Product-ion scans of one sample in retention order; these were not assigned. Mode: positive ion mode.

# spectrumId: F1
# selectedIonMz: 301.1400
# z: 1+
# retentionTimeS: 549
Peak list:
[170.997, 8]
[201.050, 4]
[245.100, 100]
[255.046, 11]
[256.161, 5]
[257.093, 25]
[265.217, 6]
[269.141, 9]
[283.199, 20]
[284.154, 5]
//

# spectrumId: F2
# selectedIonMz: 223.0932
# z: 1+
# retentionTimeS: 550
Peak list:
[149.057, 15]
[163.091, 11]
[165.194, 17]
[177.089, 16]
[178.179, 16]
[179.069, 12]
[191.006, 100]
[195.121, 19]
[205.050, 86]
[209.083, 8]
//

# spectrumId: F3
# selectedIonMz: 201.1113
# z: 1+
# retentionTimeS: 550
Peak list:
[101.099, 3]
[111.096, 22]
[129.075, 86]
[147.054, 5]
[155.050, 4]
[165.174, 2]
[169.055, 7]
[171.090, 2]
[173.116, 3]
[183.082, 100]
//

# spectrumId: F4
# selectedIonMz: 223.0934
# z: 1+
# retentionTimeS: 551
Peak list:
[149.096, 11]
[165.091, 18]
[177.129, 19]
[178.091, 15]
[179.130, 16]
[190.977, 85]
[195.058, 14]
[204.227, 16]
[205.025, 100]
[208.928, 11]
//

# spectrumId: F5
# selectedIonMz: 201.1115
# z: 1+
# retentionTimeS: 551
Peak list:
[111.080, 26]
[129.099, 89]
[145.156, 4]
[147.088, 6]
[155.030, 9]
[169.014, 8]
[171.044, 3]
[173.200, 4]
[183.104, 100]
[183.833, 4]
//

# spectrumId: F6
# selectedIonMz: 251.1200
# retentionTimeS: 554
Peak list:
[191.109, 5]
[204.972, 10]
[206.211, 3]
[207.112, 6]
[208.973, 4]
[219.018, 22]
[223.018, 100]
[233.160, 13]
[237.028, 5]
//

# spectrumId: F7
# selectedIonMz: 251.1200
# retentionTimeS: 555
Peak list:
[191.014, 4]
[204.992, 10]
[207.017, 6]
[209.059, 4]
[215.233, 2]
[219.004, 23]
[223.015, 100]
[233.159, 12]
[237.100, 3]
//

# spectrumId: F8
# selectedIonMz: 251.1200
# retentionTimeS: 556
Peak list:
[190.960, 4]
[204.960, 9]
[207.045, 6]
[209.073, 5]
[218.971, 20]
[222.978, 100]
[233.089, 14]
[237.024, 3]
//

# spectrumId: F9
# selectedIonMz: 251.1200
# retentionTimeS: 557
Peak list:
[147.065, 2]
[190.898, 5]
[205.002, 11]
[206.236, 3]
[207.001, 5]
[208.969, 4]
[219.008, 17]
[223.020, 100]
[233.073, 15]
[236.977, 3]
//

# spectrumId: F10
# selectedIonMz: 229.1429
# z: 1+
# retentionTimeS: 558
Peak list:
[111.072, 9]
[129.102, 39]
[141.158, 4]
[147.070, 46]
[183.060, 4]
[185.039, 3]
[193.122, 13]
[197.013, 18]
[201.019, 4]
[211.146, 100]
//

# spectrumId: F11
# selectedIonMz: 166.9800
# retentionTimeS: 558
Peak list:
[105.113, 6]
[107.138, 4]
[121.144, 12]
[135.007, 100]
[137.079, 7]
[149.106, 28]
//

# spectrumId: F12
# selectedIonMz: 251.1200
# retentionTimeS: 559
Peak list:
[178.957, 2]
[191.114, 4]
[204.985, 10]
[207.048, 7]
[208.953, 4]
[218.995, 19]
[223.019, 100]
[233.101, 12]
[237.104, 2]
//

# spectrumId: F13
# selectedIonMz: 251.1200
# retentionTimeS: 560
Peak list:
[191.069, 5]
[204.972, 8]
[207.012, 5]
[208.972, 3]
[219.047, 24]
[223.007, 100]
[233.100, 12]
[237.035, 2]
//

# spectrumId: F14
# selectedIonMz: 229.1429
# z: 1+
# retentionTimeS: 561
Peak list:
[111.092, 8]
[129.101, 37]
[147.050, 44]
[183.114, 4]
[185.175, 3]
[193.127, 12]
[197.044, 13]
[199.119, 3]
[201.008, 5]
[211.138, 100]
//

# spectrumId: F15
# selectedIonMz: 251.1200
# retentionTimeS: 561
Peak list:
[190.978, 6]
[204.959, 10]
[207.015, 6]
[209.159, 4]
[218.953, 17]
[223.007, 100]
[233.087, 10]
[237.092, 2]
//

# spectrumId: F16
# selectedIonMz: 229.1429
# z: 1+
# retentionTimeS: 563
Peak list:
[83.112, 6]
[111.073, 9]
[129.104, 40]
[141.105, 5]
[147.078, 47]
[183.139, 4]
[193.127, 12]
[196.987, 12]
[201.099, 5]
[211.130, 100]
//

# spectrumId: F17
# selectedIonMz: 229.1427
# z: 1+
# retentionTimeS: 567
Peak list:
[129.101, 36]
[147.067, 42]
[183.095, 4]
[185.037, 3]
[193.132, 11]
[197.069, 9]
[201.163, 2]
[211.144, 100]
//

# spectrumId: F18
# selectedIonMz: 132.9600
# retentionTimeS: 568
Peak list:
[87.077, 11]
[88.047, 6]
[88.977, 100]
[90.121, 3]
[91.100, 2]
[101.048, 56]
[105.100, 15]
[115.098, 2]
//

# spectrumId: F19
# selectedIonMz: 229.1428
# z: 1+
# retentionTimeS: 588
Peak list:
[111.135, 7]
[129.101, 36]
[141.144, 4]
[147.092, 47]
[183.085, 4]
[185.086, 3]
[193.165, 10]
[197.100, 8]
[201.158, 4]
[211.167, 100]
//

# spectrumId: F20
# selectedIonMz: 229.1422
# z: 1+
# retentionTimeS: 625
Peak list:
[111.144, 8]
[129.086, 39]
[141.128, 5]
[147.076, 54]
[185.176, 3]
[187.128, 3]
[193.171, 14]
[197.110, 8]
[201.109, 4]
[211.133, 100]
//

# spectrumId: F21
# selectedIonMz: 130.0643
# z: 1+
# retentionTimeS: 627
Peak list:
[54.971, 4]
[58.036, 3]
[59.071, 3]
[87.074, 53]
[88.109, 22]
[95.061, 6]
[101.086, 8]
[102.088, 100]
[112.120, 65]
[113.146, 29]
//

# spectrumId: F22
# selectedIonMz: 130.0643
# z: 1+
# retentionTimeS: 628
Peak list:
[58.030, 4]
[74.077, 15]
[84.084, 100]
[87.040, 23]
[91.057, 2]
[97.027, 3]
[98.062, 12]
[99.855, 7]
[108.902, 3]
[113.088, 16]
//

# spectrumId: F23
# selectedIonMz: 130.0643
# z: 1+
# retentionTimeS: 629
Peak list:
[57.921, 7]
[69.103, 23]
[85.093, 44]
[87.055, 70]
[97.013, 5]
[101.053, 30]
[112.125, 100]
//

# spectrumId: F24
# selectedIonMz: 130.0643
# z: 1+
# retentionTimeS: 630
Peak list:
[57.039, 5]
[84.094, 100]
[85.117, 9]
[86.984, 17]
[99.096, 5]
[102.119, 17]
[112.142, 9]
//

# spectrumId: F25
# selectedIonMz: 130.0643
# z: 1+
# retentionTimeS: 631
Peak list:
[74.109, 36]
[86.034, 47]
[87.049, 57]
[88.094, 19]
[99.061, 46]
[100.132, 20]
[102.077, 100]
[103.126, 18]
[112.103, 53]
[113.117, 42]
//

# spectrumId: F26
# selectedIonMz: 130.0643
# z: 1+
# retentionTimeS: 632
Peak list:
[70.043, 3]
[83.107, 3]
[84.093, 100]
[87.011, 25]
[99.092, 5]
[115.147, 2]
//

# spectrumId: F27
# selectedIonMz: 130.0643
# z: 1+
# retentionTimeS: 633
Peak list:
[85.047, 73]
[86.079, 50]
[87.072, 100]
[91.073, 11]
[98.070, 32]
[99.086, 38]
[103.094, 34]
[112.127, 69]
[114.137, 17]
[119.013, 9]
//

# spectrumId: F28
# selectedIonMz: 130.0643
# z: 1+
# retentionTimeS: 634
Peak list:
[84.081, 100]
[87.113, 17]
[88.121, 9]
[91.123, 3]
[99.117, 9]
[101.097, 4]
[115.142, 3]
//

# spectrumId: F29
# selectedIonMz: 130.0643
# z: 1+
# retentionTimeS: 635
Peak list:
[56.084, 8]
[57.052, 7]
[69.065, 2]
[70.032, 12]
[71.069, 21]
[86.101, 100]
[91.118, 11]
[98.133, 68]
[104.084, 3]
[110.132, 14]
//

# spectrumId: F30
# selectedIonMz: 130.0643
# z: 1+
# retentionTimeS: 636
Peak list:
[84.058, 100]
[86.084, 13]
[87.057, 32]
[98.124, 9]
[99.051, 3]
[100.115, 3]
[102.124, 40]
[110.129, 4]
[112.116, 11]
[113.154, 18]
//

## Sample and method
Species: Homo sapiens
Mass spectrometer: LTQ Orbitrap Velos (Thermo Scientific)
This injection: material: maternal plasma
Study: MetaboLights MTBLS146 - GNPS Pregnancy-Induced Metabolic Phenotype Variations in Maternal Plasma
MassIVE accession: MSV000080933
